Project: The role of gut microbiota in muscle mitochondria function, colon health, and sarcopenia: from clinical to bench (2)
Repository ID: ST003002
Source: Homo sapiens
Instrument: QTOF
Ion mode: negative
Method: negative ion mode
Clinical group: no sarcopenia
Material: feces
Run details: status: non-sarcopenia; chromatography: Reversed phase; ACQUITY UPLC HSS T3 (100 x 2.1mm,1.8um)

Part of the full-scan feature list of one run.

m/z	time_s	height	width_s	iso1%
285.170	343	6.6e2	4	-
391.247	343	5.4e2	2	-
460.208	343	4.4e2	4	-
675.324	343	3.7e2	5	-
704.312	343	2.4e2	4	-
409.189	343	6.2e2	9	-
337.164	343	3.8e2	7	-
407.279	344	1.1e3	4	-
413.254	344	7.2e2	14	-
119.050	344	5.2e2	4	-
327.180	344	4.0e2	11	-
576.400	344	4.0e2	2	-
257.175	344	3.6e2	7	-
153.868	344	3.5e2	15	-
323.160	344	3.1e2	4	-
343.212	344	2.8e2	3	-
403.925	344	1.0e3	3	-
401.928	344	1.0e3	3	-
121.029	344	6.8e2	4	-
676.189	344	5.7e2	3	-
674.335	344	5.5e2	4	-
443.255	344	5.0e2	5	-
470.275	344	4.1e2	2	-
511.326	344	3.3e2	12	-
611.343	345	1.3e3	3	40
405.921	345	4.0e2	2	-
369.227	345	4.0e2	13	-
647.318	345	3.5e2	2	-
203.093	345	2.9e2	2	-
641.317	345	6.9e2	15	45
364.939	345	5.6e2	6	-
160.110	345	5.2e2	2	-
218.078	345	4.3e2	2	-
299.128	345	3.7e2	2	-
239.128	345	3.3e2	3	-
509.309	345	3.0e2	6	-
425.253	345	2.6e2	2	-
209.949	346	1.2e3	16	-
183.139	346	6.9e2	6	-
187.098	346	3.1e2	4	-
255.159	346	2.9e2	7	-
201.113	346	4.5e2	4	-
435.237	346	4.5e2	21	-
249.110	346	4.2e2	4	-
351.993	346	4.1e2	2	-
103.977	346	3.8e2	11	-
542.257	346	2.8e2	5	-
353.991	346	2.8e2	2	-
209.118	346	2.7e2	3	-
283.118	347	1.6e3	3	-
241.144	347	3.6e2	4	-
173.013	347	3.3e2	3	-
395.242	347	3.0e2	3	-
641.353	347	9.2e2	4	38
393.192	347	3.9e2	19	-
467.299	347	3.5e2	9	-
136.891	347	3.3e2	7	-
594.336	347	2.5e2	3	-
577.254	348	6.0e2	6	-
198.907	348	3.4e2	6	-
331.248	348	3.0e2	2	-
129.092	348	1.2e3	31	-
195.933	348	6.8e2	28	-
243.899	348	5.9e2	14	-
411.274	348	5.1e2	2	-
197.904	348	4.3e2	43	-
563.189	348	3.8e2	2	-
421.258	348	3.0e2	3	-
637.322	349	9.7e2	3	34
635.306	349	5.0e2	3	-
439.139	349	4.0e2	3	-
483.294	350	4.1e2	9	-
634.889	350	2.3e2	5	-
319.095	350	6.9e2	4	-
405.284	350	5.5e2	3	-
418.114	350	4.7e2	2	-
455.958	350	3.1e2	3	-
395.080	351	1.5e3	3	-
189.056	351	7.2e2	3	-
117.020	351	4.4e2	123	-
461.948	351	1.5e3	4	-
253.123	351	1.3e3	3	-
342.098	351	1.1e3	4	-
705.398	351	7.7e2	2	-
470.274	351	7.7e2	3	-
107.051	351	7.5e2	3	-
485.253	351	3.6e2	3	-
151.004	352	3.8e2	2	-
489.292	352	3.8e2	2	-
405.093	352	3.1e2	2	-
151.077	352	1.4e3	3	-
286.048	352	9.0e2	3	-
465.907	352	5.5e2	3	-
513.341	352	5.1e2	4	-
337.048	352	4.9e2	2	-
501.317	352	3.7e2	4	-
605.295	352	3.4e2	2	-
364.066	353	6.8e2	4	-
329.233	353	4.3e2	7	-
207.102	353	3.8e2	2	-
